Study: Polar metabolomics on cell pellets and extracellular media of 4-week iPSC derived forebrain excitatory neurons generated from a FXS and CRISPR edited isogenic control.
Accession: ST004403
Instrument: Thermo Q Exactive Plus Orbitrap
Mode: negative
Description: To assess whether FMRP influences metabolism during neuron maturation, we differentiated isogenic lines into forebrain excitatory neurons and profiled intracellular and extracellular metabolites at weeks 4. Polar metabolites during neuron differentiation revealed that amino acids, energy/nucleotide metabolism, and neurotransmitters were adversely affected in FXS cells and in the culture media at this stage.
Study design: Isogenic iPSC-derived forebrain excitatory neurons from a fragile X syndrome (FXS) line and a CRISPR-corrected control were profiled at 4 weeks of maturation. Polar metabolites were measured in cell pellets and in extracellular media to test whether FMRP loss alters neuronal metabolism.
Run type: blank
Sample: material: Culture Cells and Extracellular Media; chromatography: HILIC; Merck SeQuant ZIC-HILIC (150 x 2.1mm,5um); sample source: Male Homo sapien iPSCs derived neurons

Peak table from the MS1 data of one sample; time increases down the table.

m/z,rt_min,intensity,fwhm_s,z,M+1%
195.067,0.11,1.4e5,9,-,-
106.048,0.13,3.0e5,32,-,-
143.070,0.13,1.5e5,98,-,-
169.051,0.20,4.6e5,32,-,-
141.066,0.20,2.9e5,32,-,-
149.082,0.20,2.9e5,35,-,-
83.032,0.20,1.8e5,33,-,-
190.081,0.20,1.3e5,30,-,-
96.055,0.23,1.2e6,43,-,-
111.019,0.23,1.1e6,30,-,-
119.024,0.23,1.1e6,30,-,-
202.073,0.23,1.1e6,32,-,-
116.024,0.23,1.1e6,30,-,-
97.039,0.23,1.0e6,32,-,-
161.046,0.23,1.0e6,30,-,-
138.030,0.23,1.0e6,32,-,-
183.067,0.23,9.8e5,30,-,-
152.046,0.23,9.5e5,30,-,-
117.020,0.23,9.5e5,19,-,-
158.046,0.23,9.3e5,30,-,-
164.046,0.23,9.2e5,32,-,-
94.003,0.23,9.1e5,30,-,-
119.060,0.23,9.0e5,33,-,-
161.082,0.23,9.0e5,33,-,-
184.062,0.23,8.8e5,32,-,-
135.030,0.23,8.5e5,30,-,-
120.019,0.23,8.4e5,30,-,-
200.094,0.23,8.2e5,30,-,-
150.030,0.23,8.1e5,30,-,-
216.089,0.23,7.9e5,32,-,-
133.059,0.23,7.7e5,32,-,-
134.046,0.23,7.7e5,7,-,-
89.013,0.23,7.5e5,32,-,-
164.082,0.23,7.5e5,50,-,-
135.067,0.23,7.1e5,32,-,-
174.078,0.23,6.8e5,33,-,-
147.030,0.23,6.4e5,30,-,-
159.030,0.23,6.2e5,30,-,-
191.093,0.23,6.1e5,32,-,-
151.050,0.23,6.0e5,32,-,-
196.062,0.23,6.0e5,30,-,-
104.024,0.23,5.9e5,30,-,-
200.057,0.23,5.8e5,30,-,-
211.073,0.23,5.6e5,30,-,-
140.046,0.23,5.3e5,32,-,-
98.035,0.23,5.1e5,32,-,-
137.046,0.23,4.9e5,33,-,-
188.094,0.23,4.9e5,33,-,-
100.998,0.23,4.8e5,30,-,-
135.019,0.23,4.7e5,43,-,-
199.073,0.23,4.4e5,32,-,-
180.077,0.23,4.2e5,30,-,-
199.062,0.23,4.0e5,30,-,-
121.028,0.23,4.0e5,6,-,-
115.029,0.23,4.0e5,32,-,-
115.014,0.23,3.9e5,30,-,-
218.104,0.23,3.6e5,30,-,-
197.083,0.23,3.6e5,30,-,-
172.070,0.23,3.4e5,30,-,-
154.061,0.23,3.4e5,43,-,-
119.035,0.23,3.3e5,29,-,-
182.047,0.23,3.3e5,30,-,-
84.019,0.23,3.2e5,30,-,-
232.084,0.23,3.2e5,16,-,-
190.062,0.23,3.2e5,32,-,-
149.035,0.23,3.2e5,30,-,-
93.045,0.23,3.1e5,32,-,-
96.044,0.23,3.1e5,33,-,-
180.041,0.23,3.1e5,33,-,-
189.041,0.23,3.0e5,32,-,-
126.030,0.23,3.0e5,30,-,-
123.030,0.23,2.9e5,32,-,-
132.029,0.23,2.8e5,19,-,-
215.093,0.23,2.8e5,33,-,-
197.058,0.23,2.6e5,19,-,-
144.019,0.23,2.6e5,32,-,-
219.088,0.23,2.6e5,32,-,-
123.066,0.23,2.5e5,30,-,-
137.054,0.23,2.5e5,29,-,-
170.072,0.23,2.3e5,30,-,-
121.003,0.23,2.2e5,30,-,-
242.068,0.23,1.9e5,13,-,-
222.078,0.23,1.9e5,13,-,-
271.095,0.23,1.9e5,13,-,-
206.068,0.23,1.8e5,23,-,-
192.088,0.23,1.6e5,30,-,-
120.043,0.23,1.4e5,7,-,-
239.069,0.23,1.4e5,29,-,-
154.025,0.23,1.4e5,24,-,-
244.120,0.23,1.4e5,29,-,-
181.072,0.23,1.3e5,19,-,-
235.074,0.23,1.3e5,6,-,-
96.008,0.25,9.7e5,32,-,-
214.073,0.25,7.8e5,32,-,-
100.039,0.25,7.1e5,43,-,-
174.067,0.25,6.8e5,32,-,-
76.987,0.25,6.4e5,22,-,-
132.019,0.25,6.3e5,30,-,-
113.034,0.25,6.2e5,32,-,-
160.062,0.25,6.2e5,32,-,-
